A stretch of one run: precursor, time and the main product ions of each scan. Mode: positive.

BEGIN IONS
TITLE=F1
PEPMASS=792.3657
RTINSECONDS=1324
327.1449 50
328.1415 19
336.1233 9
345.1497 30
413.1748 29
414.1766 9
431.1926 20
432.2116 10
499.2087 29
500.2205 12
517.2387 19
585.2449 23
604.2546 9
605.5464 54
606.5651 20
775.3313 12
776.3308 18
792.3648 100
END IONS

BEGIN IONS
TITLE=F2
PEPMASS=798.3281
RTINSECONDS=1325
281.0959 21
282.0998 12
283.1096 3
295.2440 3
333.1905 4
367.1468 19
368.1374 15
368.2421 5
369.1420 4
419.2227 4
444.1975 3
445.2417 3
454.1826 14
456.1835 5
540.2000 12
626.2637 3
737.2441 3
798.3197 100
END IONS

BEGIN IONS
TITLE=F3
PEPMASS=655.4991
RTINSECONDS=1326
279.2324 9
309.1908 10
321.1396 9
338.1292 10
348.1089 9
349.1166 10
350.1244 9
375.1381 12
377.2513 11
395.1776 10
468.2019 9
505.2874 9
524.2983 9
605.4836 9
613.2948 11
622.3090 9
653.3550 27
655.4948 100
END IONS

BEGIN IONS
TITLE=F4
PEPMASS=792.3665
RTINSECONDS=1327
327.1408 90
328.1531 32
345.1540 44
413.1757 48
414.1927 21
431.1910 50
432.1965 17
499.2122 38
500.2111 19
517.2209 38
585.2532 20
586.2623 15
603.2630 12
605.5466 46
606.5429 17
689.3083 14
775.3437 16
792.3652 100
END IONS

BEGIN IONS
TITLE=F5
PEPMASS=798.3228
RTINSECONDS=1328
105.0794 3
281.1003 19
282.1026 10
283.0919 3
310.0844 4
335.2129 3
348.1021 3
355.2479 4
367.1292 14
368.1367 14
369.1377 4
419.2513 2
422.2289 2
454.1859 9
465.2477 3
479.1837 3
540.2152 5
798.3227 100
END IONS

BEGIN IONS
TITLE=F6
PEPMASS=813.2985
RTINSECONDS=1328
328.2266 65
333.1971 86
334.0502 72
334.1654 100
348.1069 65
352.1489 68
356.2600 76
371.3887 60
373.2868 60
387.2231 62
429.2610 76
511.3267 67
513.3212 72
547.2001 70
652.4634 58
797.3419 65
797.5294 85
798.5232 99
END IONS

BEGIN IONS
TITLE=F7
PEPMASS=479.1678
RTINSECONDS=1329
95.0792 34
128.0655 30
268.0942 20
300.1389 16
310.1032 26
324.1140 17
325.1295 17
335.1184 16
349.1190 18
379.2291 15
392.1285 16
404.1465 16
420.1262 21
445.2990 23
462.2665 28
464.1490 19
477.3028 16
479.1728 100
END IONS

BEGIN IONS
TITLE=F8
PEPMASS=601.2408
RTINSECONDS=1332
109.0987 13
293.0978 25
310.0971 17
324.1059 17
335.1087 24
336.1097 100
337.1196 16
348.1070 29
349.1193 19
355.2199 13
364.1382 12
378.1324 15
427.2373 12
433.1557 13
465.1913 27
466.2023 11
598.4536 20
599.3936 14
END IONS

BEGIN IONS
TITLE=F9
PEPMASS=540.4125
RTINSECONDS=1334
95.0783 31
107.0825 61
304.0863 35
309.2237 26
403.2636 95
404.2501 57
409.2127 29
421.2679 82
431.2378 34
449.2561 36
463.2821 50
481.2949 100
485.3022 31
497.3601 27
522.3738 30
523.3812 32
538.2302 89
538.3647 51
END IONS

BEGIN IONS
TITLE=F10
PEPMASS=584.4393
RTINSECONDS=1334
93.0657 61
109.0917 64
125.0911 65
130.0368 62
266.1198 72
269.1224 69
291.2031 77
295.1185 61
300.0941 65
353.2451 72
354.2740 72
377.2016 69
408.1035 62
495.1763 77
549.3697 100
550.4250 65
551.3734 64
565.4238 61
END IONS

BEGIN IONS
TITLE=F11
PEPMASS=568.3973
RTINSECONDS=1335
117.0642 34
123.0538 31
278.2948 32
280.0995 30
283.1650 45
296.1188 30
327.1842 35
344.2047 30
355.2550 74
356.2629 29
371.2059 43
384.2903 29
413.3332 100
436.3703 31
503.3021 65
551.1583 41
552.3450 32
566.3349 35
END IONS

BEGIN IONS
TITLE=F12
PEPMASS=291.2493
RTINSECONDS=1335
105.0400 11
106.0235 6
107.0461 22
107.0889 30
109.1140 41
117.0670 37
117.9848 14
123.0560 42
133.9709 25
275.1948 100
275.3127 9
291.2463 9
END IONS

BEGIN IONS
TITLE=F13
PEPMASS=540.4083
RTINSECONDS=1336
100.0725 23
105.0654 28
107.0902 45
321.1035 26
327.1886 25
349.1278 20
421.2612 100
425.2219 26
426.1123 45
432.1204 23
441.2508 21
465.1794 21
481.2922 74
482.2986 22
486.0614 23
522.3199 27
524.4113 28
538.3336 66
END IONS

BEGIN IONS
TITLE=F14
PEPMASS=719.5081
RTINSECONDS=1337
209.1244 44
274.1805 45
325.2204 47
334.1123 54
394.1449 100
431.2390 49
489.1852 46
497.3557 53
503.2784 46
505.4071 73
529.3318 45
573.3280 52
587.1984 64
665.4943 46
685.3775 48
687.3952 56
704.3865 48
717.4291 91
END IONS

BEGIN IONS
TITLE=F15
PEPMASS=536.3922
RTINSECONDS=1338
105.0669 27
109.0994 81
115.0752 27
271.2176 28
275.1918 27
293.2084 38
327.2096 39
361.1997 30
362.1366 29
439.2598 35
457.3466 100
490.1263 31
502.3364 55
505.1610 78
506.1812 35
519.3095 34
521.2892 31
534.4558 63
END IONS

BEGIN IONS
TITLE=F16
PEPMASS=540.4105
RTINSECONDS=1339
115.0755 27
125.0955 38
267.1541 25
275.1880 28
393.2826 28
409.2276 23
422.2711 25
450.1208 34
457.3435 47
464.2719 27
481.2936 24
506.1602 38
507.2798 24
523.3734 61
524.3717 22
538.1923 100
538.4039 41
540.4059 99
END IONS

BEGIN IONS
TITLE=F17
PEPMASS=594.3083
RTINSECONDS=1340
268.1052 20
295.1303 16
312.1035 27
333.2054 22
334.2057 22
338.1378 40
339.1317 20
348.1117 100
349.1123 48
351.1506 23
436.1544 37
457.3629 17
463.2630 21
555.4362 18
559.3516 15
573.4696 23
574.4601 45
592.4481 27
END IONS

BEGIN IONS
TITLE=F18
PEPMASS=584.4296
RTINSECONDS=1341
105.0639 51
107.1017 37
115.0727 66
273.1042 37
283.2592 39
293.2079 67
295.2793 46
305.2478 43
333.2025 100
334.2087 72
394.2195 37
425.7865 43
507.1359 40
549.3342 38
566.3082 36
567.3938 54
582.2798 54
584.4272 52
END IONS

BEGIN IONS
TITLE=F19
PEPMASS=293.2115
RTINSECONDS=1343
90.0557 12
91.0598 21
95.0754 14
96.0846 15
102.0446 11
105.0694 31
107.0526 30
109.0488 13
109.0994 33
110.0561 17
111.0833 14
115.0495 13
117.0677 25
123.0716 15
257.1859 11
259.1998 14
275.2030 18
277.2124 100
END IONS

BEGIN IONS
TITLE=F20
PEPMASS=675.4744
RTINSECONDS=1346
101.0533 54
317.1975 39
321.2342 43
332.1758 35
338.1179 78
381.1831 42
407.2217 36
537.4956 56
561.3276 41
579.3560 36
621.4045 48
652.4058 54
657.3560 42
657.4841 39
666.9645 42
673.2498 59
673.3904 100
673.5148 83
END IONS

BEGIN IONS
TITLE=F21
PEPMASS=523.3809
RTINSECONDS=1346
105.0686 96
107.0824 92
121.0925 59
261.0935 45
270.0680 36
270.3149 32
283.1613 32
287.1331 39
288.0902 65
295.1118 43
311.2257 42
379.1440 37
414.3007 36
415.2317 51
461.2112 30
486.1682 37
508.2509 38
521.3438 100
END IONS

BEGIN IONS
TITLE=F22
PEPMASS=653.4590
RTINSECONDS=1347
119.0813 39
133.0771 39
324.1154 34
333.2018 47
338.1279 59
348.1068 71
350.1465 48
351.1337 47
385.1891 40
387.2148 42
397.2268 45
490.2903 65
491.3077 45
504.2863 34
537.4737 100
620.4114 40
636.5090 39
651.3477 46
END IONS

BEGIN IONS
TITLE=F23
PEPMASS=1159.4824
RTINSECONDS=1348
155.0707 4
367.1312 3
453.1655 8
539.2080 5
625.2410 9
643.2666 5
711.2847 6
712.2692 4
729.2941 5
797.3113 4
815.3193 3
883.3560 4
901.3506 3
1154.5261 4
1155.5188 15
1156.5275 12
1157.5323 5
1159.4773 100
END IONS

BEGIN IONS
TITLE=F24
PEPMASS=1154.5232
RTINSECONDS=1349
155.0680 30
327.1442 8
345.1508 9
363.1585 4
367.1315 8
431.1944 7
453.1778 7
539.2122 5
557.2137 5
625.2449 9
711.2946 8
729.2949 5
797.3218 7
815.3223 6
883.3595 5
901.3694 5
1073.4274 4
1154.5215 100
END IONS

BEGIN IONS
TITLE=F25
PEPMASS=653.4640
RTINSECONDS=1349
97.0941 33
309.2692 51
333.1992 59
338.1212 42
363.2549 39
371.2099 33
537.4920 100
538.4734 42
552.2211 42
589.3983 43
596.4775 42
614.5188 43
615.4813 46
632.4997 46
636.2752 34
644.9415 33
650.5040 61
651.4174 67
END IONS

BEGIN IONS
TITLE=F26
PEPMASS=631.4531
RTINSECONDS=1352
95.0892 32
110.0513 33
286.1900 32
318.1552 40
319.1347 47
321.1505 32
327.0770 34
355.2682 36
366.1307 45
417.3613 35
443.2754 38
495.3501 47
497.3480 50
523.3856 37
524.2164 35
591.3506 40
628.5094 36
629.3914 100
END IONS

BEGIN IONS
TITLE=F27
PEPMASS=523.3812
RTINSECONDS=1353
95.0542 46
98.9768 94
100.0864 53
105.0654 83
107.0831 58
125.0250 43
271.0588 61
309.1724 44
324.0649 42
327.0724 99
327.1955 69
336.1122 63
483.1334 49
485.2914 50
489.2205 43
504.2929 50
507.3031 54
521.2126 100
END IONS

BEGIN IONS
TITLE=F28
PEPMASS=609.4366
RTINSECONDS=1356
97.0972 41
133.0936 52
269.2071 48
291.2202 48
293.1906 67
310.1869 46
327.1940 43
343.2188 91
348.0960 76
351.1323 51
353.2134 48
365.1516 53
411.2823 43
528.3655 50
567.2600 44
593.3951 58
607.3206 74
607.4551 100
END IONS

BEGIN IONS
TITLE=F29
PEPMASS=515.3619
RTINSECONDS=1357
105.0673 41
130.0423 20
279.1694 24
313.2123 20
315.1998 17
322.2113 16
377.2564 16
379.2768 18
395.3437 20
397.2798 31
481.3138 19
495.3457 41
496.3270 30
497.2188 17
497.3742 29
498.2174 57
513.3488 100
515.3694 73
END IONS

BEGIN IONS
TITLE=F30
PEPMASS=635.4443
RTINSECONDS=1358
91.0501 4
105.0741 3
135.1193 3
362.1434 3
391.2069 3
440.3581 4
461.2924 3
575.4090 10
576.4307 6
593.2194 3
599.4528 3
600.4930 5
601.4229 3
617.5049 4
632.3239 3
633.2443 4
633.4290 8
635.4352 100
END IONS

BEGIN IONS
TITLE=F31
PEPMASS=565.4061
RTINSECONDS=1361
107.0797 20
109.1064 18
133.0818 23
265.1431 21
268.0970 22
306.1267 19
309.2000 17
319.1165 17
348.1098 100
349.1167 38
361.1401 17
362.1210 24
391.1785 24
404.1369 23
436.7769 17
519.1812 19
529.2958 23
563.3362 23
END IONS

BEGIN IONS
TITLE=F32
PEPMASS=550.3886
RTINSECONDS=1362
105.0723 59
117.0934 42
121.0930 52
294.1204 31
301.2038 30
306.1175 35
341.1440 43
397.1705 29
398.3534 62
477.3001 40
495.3303 52
498.2780 29
503.3143 100
518.2183 39
519.1868 29
532.3912 33
533.3202 43
548.3579 82
END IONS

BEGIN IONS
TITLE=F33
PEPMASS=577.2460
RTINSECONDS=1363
268.0948 15
282.0963 10
306.1161 38
307.1333 15
320.1155 11
327.2913 15
338.1266 92
339.1248 17
348.1116 100
349.1156 34
350.1264 11
351.1455 47
352.1383 10
362.1270 23
363.1385 15
394.1508 13
489.1855 13
575.3633 15
END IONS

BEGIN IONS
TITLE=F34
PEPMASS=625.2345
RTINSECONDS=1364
295.1125 6
310.0941 11
319.1234 14
336.1189 8
348.1078 15
351.1512 31
352.1524 12
362.1278 23
363.1263 5
365.1395 6
378.1415 6
394.1514 10
395.1539 6
404.1361 9
436.1670 7
466.1986 14
623.3186 6
625.2407 100
END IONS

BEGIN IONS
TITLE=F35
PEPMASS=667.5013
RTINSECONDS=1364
296.1321 4
338.1188 4
350.1322 6
355.2550 5
362.1321 3
390.1006 3
399.1937 3
413.2393 3
447.2166 3
467.2077 6
518.3071 4
519.3171 5
551.5206 4
552.5103 3
623.3292 5
651.4490 3
665.3440 6
667.4965 100
END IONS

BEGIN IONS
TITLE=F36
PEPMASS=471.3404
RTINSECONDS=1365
96.0532 38
97.0918 31
107.0814 36
109.0562 31
257.0836 35
296.1304 35
302.1100 32
304.1308 32
316.1695 37
338.1287 31
339.1214 57
340.1334 100
353.2000 55
413.1370 52
437.3185 31
453.3237 53
460.2798 34
471.3340 78
END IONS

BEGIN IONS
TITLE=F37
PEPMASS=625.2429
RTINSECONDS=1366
288.1176 4
310.0953 6
319.1178 16
348.1057 9
351.1483 46
352.1496 10
362.1273 26
363.1309 7
365.1504 4
394.1558 15
395.1505 5
404.1391 6
405.1456 4
436.1586 5
466.1981 13
467.2048 5
623.3314 4
625.2422 100
END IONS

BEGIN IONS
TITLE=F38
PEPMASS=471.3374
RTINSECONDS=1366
89.0565 42
105.0713 83
107.0827 67
107.9639 44
109.1043 45
133.0842 98
296.1284 65
297.1308 100
307.2515 49
327.1956 89
335.2095 80
339.1323 96
340.1435 50
381.2668 45
391.1190 49
412.1168 49
455.3169 71
469.3173 58
END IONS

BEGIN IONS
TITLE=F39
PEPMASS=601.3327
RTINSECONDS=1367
283.2502 20
335.2187 11
339.1903 13
359.1761 13
385.2509 13
403.2678 41
421.2717 54
422.2788 19
439.2696 11
463.2877 26
467.2689 15
468.2821 13
481.2903 100
482.2962 15
523.3088 15
541.3156 13
542.3047 14
599.3718 19
END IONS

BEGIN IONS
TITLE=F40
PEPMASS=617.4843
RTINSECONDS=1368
98.9804 3
102.0871 24
319.2198 7
320.2435 4
351.1128 4
436.1691 3
467.1995 4
469.3138 3
473.2738 3
473.3574 5
477.2689 3
488.2690 3
491.3794 12
492.3882 5
581.4249 3
582.3138 4
599.4285 3
617.4838 100
END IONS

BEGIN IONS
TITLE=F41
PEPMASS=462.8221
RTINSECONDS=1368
98.9795 63
105.0744 34
117.0608 25
131.0808 23
260.1044 25
315.2062 35
317.1955 27
319.1201 32
324.1028 40
344.0741 29
350.1310 40
391.1396 70
403.2632 23
416.3545 51
426.2194 44
444.2095 100
446.1743 25
461.2486 35
END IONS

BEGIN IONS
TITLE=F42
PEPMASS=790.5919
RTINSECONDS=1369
263.7305 7
291.2126 14
310.1809 10
345.2220 8
349.2431 10
350.1244 7
362.1269 9
443.2302 8
452.2286 7
454.5017 7
495.3052 20
545.2801 8
605.5444 30
631.3976 7
657.3147 13
773.5543 26
774.5599 23
790.5853 100
END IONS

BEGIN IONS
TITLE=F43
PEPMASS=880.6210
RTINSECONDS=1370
84.0756 87
289.1438 63
297.0947 60
331.1985 63
342.1230 63
367.1685 73
392.2094 63
432.2414 84
467.2182 100
489.1402 84
493.1576 89
526.9850 63
527.3196 62
546.2574 62
588.2615 67
598.3599 63
654.4255 63
864.5928 87
END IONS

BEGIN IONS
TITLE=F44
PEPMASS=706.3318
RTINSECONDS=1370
155.0734 14
295.1125 12
327.1383 17
345.1581 21
350.1154 14
352.1519 12
352.2464 15
357.1949 17
413.2127 16
431.1868 12
517.2274 18
669.3658 16
670.3599 14
688.5108 12
689.3239 14
703.5134 20
704.4645 39
706.3324 100
END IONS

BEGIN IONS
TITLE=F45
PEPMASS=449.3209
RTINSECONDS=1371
89.0511 60
95.0496 59
105.0725 100
107.0790 61
135.1128 56
199.1219 53
287.1897 59
288.0865 53
293.1030 49
307.1730 87
316.1110 63
363.3003 70
415.0902 54
415.2953 91
431.2316 84
431.3497 62
446.9266 55
447.3179 62
END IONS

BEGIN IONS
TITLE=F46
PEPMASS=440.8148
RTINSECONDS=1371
95.0790 83
96.0439 86
106.0618 80
108.0833 69
109.0673 72
119.0770 99
129.0614 63
276.0147 62
276.2326 66
279.1435 68
353.2882 70
369.2650 63
379.2517 83
382.2950 100
394.2088 63
408.1104 65
423.0338 73
439.2877 97
END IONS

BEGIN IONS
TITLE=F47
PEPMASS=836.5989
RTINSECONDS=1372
328.1836 10
336.1237 10
339.1402 10
354.2188 10
362.1355 16
398.2207 13
404.1816 10
458.4065 10
471.3636 10
483.3001 14
657.1971 11
703.4311 11
770.5122 11
819.5778 13
820.5718 30
821.5684 21
822.1335 10
836.5912 100
END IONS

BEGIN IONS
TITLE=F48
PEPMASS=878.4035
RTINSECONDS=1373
155.0650 30
281.1051 76
286.1451 23
327.2027 40
338.1289 25
345.1761 30
367.1357 100
432.2091 41
433.1662 25
453.1805 79
467.2191 58
500.2099 33
513.3417 25
552.2582 22
586.2401 36
862.6471 23
863.6011 45
864.6172 23
END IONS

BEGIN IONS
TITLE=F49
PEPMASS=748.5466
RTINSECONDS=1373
109.1024 63
291.1589 55
294.2001 62
355.2560 80
379.2487 59
395.2122 61
468.1964 57
476.2825 57
503.2924 80
543.3264 93
570.3297 55
605.3406 100
606.3296 95
609.3376 70
731.5188 80
732.5154 95
733.4950 66
746.4799 86
END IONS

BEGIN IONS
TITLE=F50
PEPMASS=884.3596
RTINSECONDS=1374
281.0971 100
295.2414 33
364.1746 32
365.0923 30
367.1472 38
368.1679 71
369.1412 62
370.1492 31
410.1321 32
423.3314 30
454.1570 38
455.1622 43
467.2094 35
531.2814 31
541.2051 58
552.2653 37
672.3669 36
748.3810 31
END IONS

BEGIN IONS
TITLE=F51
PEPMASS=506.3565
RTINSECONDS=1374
91.0536 100
100.0725 100
116.0836 63
128.0538 49
273.0610 84
283.0775 61
286.1860 57
287.2104 53
321.2190 63
329.2122 85
348.1001 61
350.1275 49
371.2463 58
393.1595 53
415.2572 72
457.3403 54
473.2754 53
504.5484 51
END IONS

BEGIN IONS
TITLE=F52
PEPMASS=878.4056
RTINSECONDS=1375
155.0698 41
281.0907 90
327.1421 38
328.1421 36
329.1572 33
367.1276 94
394.1676 24
453.1670 100
465.1822 27
468.2298 26
517.2887 23
518.2296 58
519.2281 26
539.2076 79
551.3724 23
604.2440 37
672.2742 33
863.3857 30
END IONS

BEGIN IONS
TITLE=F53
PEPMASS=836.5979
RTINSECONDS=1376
133.0829 14
270.0463 9
291.1646 8
300.0281 14
371.1850 15
405.3269 9
414.2972 9
465.1714 9
467.1875 15
525.1920 9
623.3299 12
701.3036 9
802.4899 11
803.1640 9
819.5595 17
820.5604 54
821.5782 14
836.6022 100
END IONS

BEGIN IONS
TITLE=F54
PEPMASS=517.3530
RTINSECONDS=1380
107.0491 34
143.0905 23
270.0656 100
280.1024 25
288.0836 54
290.1421 26
293.2131 22
324.1477 22
330.1321 21
333.2392 23
334.1882 22
344.0719 44
371.2521 36
456.2288 24
482.2963 29
497.3647 27
514.4199 22
515.3498 71
END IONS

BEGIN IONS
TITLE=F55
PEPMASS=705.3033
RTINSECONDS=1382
130.0847 9
292.1620 77
312.1926 21
333.0986 22
362.0921 100
363.0968 33
365.1194 13
376.1023 15
377.1242 10
408.1377 15
450.1368 13
481.1883 45
482.1802 19
547.3301 11
593.2400 9
620.2421 35
621.2529 17
687.4842 23
END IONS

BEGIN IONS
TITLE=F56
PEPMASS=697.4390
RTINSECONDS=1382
105.0663 100
270.1503 16
314.1783 19
317.6826 19
339.1034 17
349.1040 18
355.1971 16
362.1406 17
396.2673 17
411.2730 24
467.2070 17
560.2750 25
610.1802 17
611.4527 19
636.9242 18
639.3454 22
679.3891 19
695.4095 37
END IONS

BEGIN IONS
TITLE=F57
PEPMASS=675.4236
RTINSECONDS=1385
105.0695 100
133.0835 10
265.1631 6
353.2209 9
363.2016 9
373.2123 9
403.2733 7
467.1909 14
495.1959 8
514.3328 8
537.4946 18
541.3204 8
610.0038 6
621.3699 6
655.4191 9
658.4996 14
659.4352 8
673.4127 19
END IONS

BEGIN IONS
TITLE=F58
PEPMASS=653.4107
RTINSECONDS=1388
105.0664 100
106.0693 8
121.0574 4
269.1566 7
295.1113 9
297.2070 6
362.0898 5
373.2152 13
374.2061 5
417.2613 5
491.2784 10
505.3015 4
537.4924 8
597.3713 5
621.4204 5
635.4338 6
645.4164 4
651.4129 7
END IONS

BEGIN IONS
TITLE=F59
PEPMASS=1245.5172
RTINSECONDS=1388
155.0714 2
156.0726 2
539.2085 3
625.2410 5
643.2499 2
711.2773 6
730.2747 2
797.3132 5
815.3354 6
883.3717 3
884.3348 2
901.3594 2
969.3969 4
987.4095 2
1241.5291 3
1242.5594 7
1243.5518 3
1245.5096 100
END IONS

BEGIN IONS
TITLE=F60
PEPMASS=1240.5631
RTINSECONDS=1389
155.0705 33
156.0763 5
173.0775 5
327.1457 19
345.1518 35
346.1667 5
363.1597 6
413.1714 5
431.1887 19
625.2380 10
643.2471 9
665.4050 9
711.2676 12
797.3080 7
901.3475 5
969.3633 8
1055.4333 6
1240.5569 100
END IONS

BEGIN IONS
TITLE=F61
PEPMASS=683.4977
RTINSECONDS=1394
279.1006 1
308.1099 1
361.1173 1
394.1505 1
415.2948 1
467.2068 1
513.3638 1
593.4121 1
650.4919 1
668.4460 1
681.4220 3
683.4952 100
END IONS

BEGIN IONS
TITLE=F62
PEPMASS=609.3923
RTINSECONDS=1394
103.0471 11
105.0660 100
106.0763 5
121.0572 4
133.0832 9
338.1235 5
373.2146 9
374.2124 5
455.3028 5
476.2609 5
477.2690 6
478.2634 9
591.3331 4
609.3873 11
END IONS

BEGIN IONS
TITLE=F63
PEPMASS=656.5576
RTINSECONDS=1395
105.0656 7
118.0964 3
133.0819 6
273.2372 7
353.2245 5
371.2183 4
459.2812 5
503.2999 11
521.1774 9
599.4296 5
625.4803 6
639.5215 4
643.4673 81
644.4619 4
654.3901 5
656.5532 100
END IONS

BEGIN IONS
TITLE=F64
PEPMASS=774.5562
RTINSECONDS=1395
292.9216 12
313.2571 10
350.1211 13
353.3145 11
381.1340 11
396.3009 12
419.0919 11
453.1684 11
466.2003 10
467.1996 21
471.1786 10
529.3708 11
539.1786 11
564.0256 10
605.5187 14
640.3371 15
676.3730 10
774.5504 100
END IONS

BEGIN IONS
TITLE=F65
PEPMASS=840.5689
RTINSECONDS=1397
109.0500 10
119.0429 10
163.1136 9
256.0992 9
278.2205 11
326.0367 11
358.2185 9
361.1279 8
363.0037 11
429.2819 10
467.1897 9
646.8702 8
654.1510 7
761.6592 10
823.5452 11
824.5316 22
825.5279 19
840.5618 100
END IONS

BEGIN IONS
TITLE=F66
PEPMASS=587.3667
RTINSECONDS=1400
103.0471 7
105.0683 100
106.0737 11
269.1568 5
270.0295 5
END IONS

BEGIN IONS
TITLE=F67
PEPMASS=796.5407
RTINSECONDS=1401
95.0807 2
133.0902 1
277.2130 2
278.2184 3
323.1743 2
339.1358 1
365.2718 2
370.2438 1
392.1669 2
427.2360 1
481.2550 1
482.2765 1
483.1827 2
541.3735 2
779.5071 14
780.5128 10
781.4989 4
796.5410 100
END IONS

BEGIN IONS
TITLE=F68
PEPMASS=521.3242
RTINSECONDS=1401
103.0473 6
105.0684 100
106.0749 13
119.0864 5
121.0616 6
270.0734 7
271.0702 5
275.1082 4
288.0849 12
301.2122 4
338.2598 8
349.1109 4
373.2178 6
374.2061 4
385.2552 5
519.3577 6
END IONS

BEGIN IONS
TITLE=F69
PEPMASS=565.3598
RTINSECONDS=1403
103.0494 4
105.0684 100
106.0725 12
117.0884 6
355.2540 5
373.2235 6
374.2172 5
END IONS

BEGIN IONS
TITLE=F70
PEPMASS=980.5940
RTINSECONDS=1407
105.0759 96
109.0432 25
121.0622 27
132.0944 32
133.0871 25
264.1188 19
276.0969 19
280.1753 20
362.1314 31
394.1506 22
397.1837 20
464.4371 27
465.1855 25
481.2821 23
921.5264 19
964.5665 23
965.5547 23
980.5994 100
END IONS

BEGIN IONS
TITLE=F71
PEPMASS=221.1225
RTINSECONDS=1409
91.0488 49
93.0725 25
103.0532 23
105.0659 100
109.0593 26
115.0522 31
121.0858 29
130.0675 21
131.0452 16
133.0779 33
175.1109 19
END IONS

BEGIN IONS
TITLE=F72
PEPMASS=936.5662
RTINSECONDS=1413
105.0837 73
121.0618 54
126.0547 55
234.1673 54
278.0766 58
337.0848 64
372.1142 64
407.3281 55
443.4082 55
467.1847 100
510.3188 88
558.9644 55
612.2507 62
649.3991 73
701.6608 64
771.7727 65
826.0036 63
885.6289 69
END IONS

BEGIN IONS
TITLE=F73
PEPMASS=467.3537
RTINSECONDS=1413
131.0801 5
295.1178 48
296.1262 8
338.1263 100
339.1241 16
362.1165 4
END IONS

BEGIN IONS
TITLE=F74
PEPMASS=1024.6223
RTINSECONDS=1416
105.0688 48
106.0780 5
121.0685 2
133.0851 8
269.1486 3
309.1909 2
327.1638 2
373.2138 9
374.2243 3
1007.5735 6
1008.6077 3
1009.6007 2
1024.6134 100
END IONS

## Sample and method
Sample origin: Streptomyces fradiae
Acquired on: micrOTOF-Q II
Preparation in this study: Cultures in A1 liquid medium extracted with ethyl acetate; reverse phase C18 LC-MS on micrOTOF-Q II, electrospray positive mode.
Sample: material: bacterial culture extract; medium: A1 liquid medium; method: C18 reverse phase, ESI positive, micrOTOF-Q II; insecticidal activity class: A; extract: ethyl acetate
Project: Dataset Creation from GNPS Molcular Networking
